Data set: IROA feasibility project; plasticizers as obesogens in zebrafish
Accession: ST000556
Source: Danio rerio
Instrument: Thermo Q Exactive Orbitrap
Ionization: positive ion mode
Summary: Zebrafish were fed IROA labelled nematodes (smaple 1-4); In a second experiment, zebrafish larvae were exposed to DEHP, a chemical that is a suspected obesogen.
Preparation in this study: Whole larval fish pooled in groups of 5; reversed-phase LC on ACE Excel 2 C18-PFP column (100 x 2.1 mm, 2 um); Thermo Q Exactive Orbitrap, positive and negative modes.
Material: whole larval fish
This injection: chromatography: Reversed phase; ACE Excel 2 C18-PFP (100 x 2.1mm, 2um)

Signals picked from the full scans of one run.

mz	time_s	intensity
125.986	35	4.7e7
128.019	35	4.3e7
110.009	35	3.6e7
82.537	35	2.8e7
151.035	35	2.7e7
79.018	35	1.7e7
143.997	35	1.1e7
81.521	35	9.6e6
70.013	35	8.4e6
84.960	35	8.1e6
130.017	35	6.2e6
167.012	35	5.4e6
102.034	35	4.3e6
83.536	35	4.0e6
83.038	35	3.2e6
102.970	35	2.6e6
149.953	35	2.5e6
156.014	35	1.7e6
73.532	35	1.6e6
86.993	35	1.6e6
105.003	35	1.5e6
190.979	35	1.3e6
145.035	35	1.3e6
82.014	35	1.1e6
171.991	35	1.1e6
132.004	35	1.0e6
129.979	35	9.8e5
239.966	35	9.1e5
153.948	35	9.0e5
130.965	35	8.7e5
150.014	35	8.6e5
79.520	35	8.3e5
216.951	35	8.3e5
241.999	35	7.8e5
162.007	35	6.9e5
232.928	35	6.4e5
91.524	35	6.3e5
255.943	35	5.6e5
82.022	35	5.5e5
142.989	35	5.5e5
